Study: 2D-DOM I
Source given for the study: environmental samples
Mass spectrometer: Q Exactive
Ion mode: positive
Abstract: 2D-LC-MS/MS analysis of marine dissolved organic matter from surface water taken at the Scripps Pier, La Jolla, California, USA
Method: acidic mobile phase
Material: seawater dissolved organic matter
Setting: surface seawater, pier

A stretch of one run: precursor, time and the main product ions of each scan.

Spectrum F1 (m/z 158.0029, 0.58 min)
78.9976 9
97.0080 45
106.9923 49
120.0238 6
125.0026 100
130.0079 10
148.0184 14
158.0028 3

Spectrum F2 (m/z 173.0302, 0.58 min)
97.0081 3
99.0037 11
122.0195 61
132.0037 19
145.0352 8
150.0143 100
173.0302 14

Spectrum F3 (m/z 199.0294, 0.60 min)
78.9980 3
90.9772 92
97.0080 16
100.0761 7
106.9924 45
125.0028 100
130.0081 8
148.0182 13
150.8288 2
158.0030 51
172.1291 2
176.0134 40
199.0288 4

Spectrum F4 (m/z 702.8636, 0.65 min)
90.9771 35
158.9641 50
226.9514 100
294.9395 4
362.9265 20
430.9114 4

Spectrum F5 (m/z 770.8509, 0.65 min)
90.9771 43
158.9642 58
226.9516 100
294.9384 3
362.9255 16
367.3939 2
430.9143 5
446.8982 2

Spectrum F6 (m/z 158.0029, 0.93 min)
78.9976 8
84.9602 8
85.0655 3
97.0081 47
102.0917 5
106.9923 43
120.0238 6
123.1171 7
125.0027 100
130.0080 8
148.0185 11
158.0027 3

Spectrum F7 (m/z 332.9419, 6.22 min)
220.9834 13
222.9811 14
289.8999 3
301.8995 100
332.9418 7

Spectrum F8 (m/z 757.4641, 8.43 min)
95.0967 3
364.2366 3
512.9921 3
560.7163 3
661.4226 5
679.4358 17
697.4404 36
754.8032 3
757.4641 100

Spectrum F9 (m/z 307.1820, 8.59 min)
113.0600 100
114.0634 89
115.0645 51
116.0676 32

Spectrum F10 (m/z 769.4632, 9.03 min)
98.0972 1
655.4080 1
673.4205 4
691.4312 12
709.4423 28
751.4542 3
769.4634 100

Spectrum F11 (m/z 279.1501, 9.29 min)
80.9485 14
149.0234 100
279.1502 61

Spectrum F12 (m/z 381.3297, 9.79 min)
84.0095 1
95.0161 1
113.0170 1
129.0481 13
131.0272 3
145.0429 19
145.9030 1
147.0221 2
272.7013 1
308.1041 1
347.2869 3
363.3196 6
365.2991 4
381.3297 100

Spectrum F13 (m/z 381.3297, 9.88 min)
95.0164 1
113.0171 1
129.0481 13
131.0275 2
145.0430 19
147.0223 1
345.2692 1
347.2877 3
363.3194 6
365.2982 4
381.3298 100

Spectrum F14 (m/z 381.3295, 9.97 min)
95.0162 1
113.0172 2
129.0481 13
131.0274 3
145.0429 19
147.0222 2
345.2718 1
347.2884 3
363.3196 6
365.2983 4
381.3298 100

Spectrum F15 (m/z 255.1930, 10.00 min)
81.0703 63
95.0860 59
97.1019 41
99.0873 36
109.1017 100
121.1014 47
146.1199 35
149.1321 74
162.9991 43
195.1389 75
199.1229 38
205.1953 74
237.1286 77

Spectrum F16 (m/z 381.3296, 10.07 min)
95.0165 1
113.0170 2
129.0481 14
131.0272 3
136.9642 1
145.0429 19
147.0222 2
345.2732 1
347.2880 3
363.3191 8
365.2981 4
381.3297 100

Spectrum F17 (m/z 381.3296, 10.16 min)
95.0167 1
113.0170 2
129.0481 13
131.0273 2
145.0428 17
147.0220 1
345.2727 1
347.2876 3
363.3188 7
365.2981 3
381.3296 100

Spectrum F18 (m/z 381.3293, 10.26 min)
95.0164 1
113.0169 1
129.0480 15
131.0273 3
145.0428 20
147.0220 2
345.2738 1
347.2875 3
363.3192 8
365.2982 4
381.3296 100

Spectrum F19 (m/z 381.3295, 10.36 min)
95.0164 1
113.0170 2
129.0480 15
131.0272 2
145.0428 19
147.0220 2
345.2726 1
347.2878 3
363.3188 7
365.2980 4
381.3296 100

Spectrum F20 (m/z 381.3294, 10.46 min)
95.0165 1
113.0167 1
129.0480 15
131.0272 2
145.0428 20
147.0222 1
345.2722 1
347.2875 3
363.3188 7
365.2984 3
381.3296 100

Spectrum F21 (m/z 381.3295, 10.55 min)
95.0164 1
113.0164 1
129.0481 13
131.0272 3
145.0429 17
147.0222 2
261.1108 1
321.2057 1
347.2883 3
363.3194 7
365.2979 4
381.3295 100

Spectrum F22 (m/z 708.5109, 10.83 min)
91.0576 2
327.0765 13
383.1410 32
439.2034 53
495.2658 100
551.3287 56
607.3911 56
663.4540 40

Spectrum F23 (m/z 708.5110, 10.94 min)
327.0780 16
383.1405 38
439.2034 61
495.2657 100
551.3289 48
607.3909 51
663.4537 34

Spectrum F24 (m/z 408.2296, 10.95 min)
85.0654 5
99.0809 4
130.9799 5
148.9904 36
149.0233 3
167.0008 32
251.0467 100

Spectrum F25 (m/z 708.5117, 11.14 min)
91.0580 7
95.0858 4
223.0630 5
225.0434 5
225.0623 5
227.0408 4
287.0093 3
299.0611 5
300.0621 3
301.0597 13
302.0604 4
327.0787 12
357.0660 11
358.0683 5
359.0670 4
383.1406 28
439.2037 54
495.2658 100
551.3288 54
607.3912 49
663.3533 3
663.4545 42

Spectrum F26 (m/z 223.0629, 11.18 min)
121.1013 8
140.9624 12
207.0329 15
215.1530 9
223.0639 100

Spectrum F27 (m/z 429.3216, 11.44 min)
83.0860 3
97.1017 3
153.0031 10
155.0191 16
171.0140 100
179.0554 11
194.0299 9
197.0661 55
220.0818 8
347.2947 2
429.3225 26

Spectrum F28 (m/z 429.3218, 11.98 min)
83.0862 6
95.0860 2
97.1017 4
153.0037 11
155.0191 19
171.0141 100
178.0352 3
179.0552 7
194.0301 8
197.0663 43
219.0867 2
220.0825 5
359.0288 2
429.3218 79

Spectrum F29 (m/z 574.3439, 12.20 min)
95.0859 2
254.9635 5
268.9784 100
270.9940 25
285.0095 29
286.9894 6
289.0045 22
294.0096 2
303.0201 8
521.2963 31
539.3072 6

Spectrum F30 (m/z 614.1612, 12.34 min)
91.0579 61
93.0548 15
223.0636 32
224.0640 11
225.0431 40
225.0619 13
226.0441 12
227.0410 20
239.0944 13
241.0927 14
285.0056 16
286.0089 12
287.0065 31
299.0605 100
300.0623 46
301.0594 100
355.0699 33
356.0700 19
357.0682 78
358.0678 21
359.0674 22
375.0772 11

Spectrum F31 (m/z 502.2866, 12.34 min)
89.0369 6
121.1091 6
131.1067 100
194.7735 6
225.0431 36
227.0219 12

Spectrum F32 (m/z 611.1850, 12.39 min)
91.0579 80
114.0737 13
149.0450 10
167.0555 29
221.0842 10
239.0949 48
240.0957 29
268.9782 12
285.0096 44
286.0101 36
299.0617 37
300.0620 35
303.0202 12
304.0206 9
345.9769 9
355.0699 71
356.0705 100
373.0809 11
374.0813 19
416.0380 8
418.9944 8
419.9950 17

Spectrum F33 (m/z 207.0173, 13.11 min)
115.9644 100
116.9721 7
133.9748 43
148.0868 3
156.9907 21
165.1133 6
165.9911 9
166.0976 2
184.0016 13
190.0973 3
207.0174 5
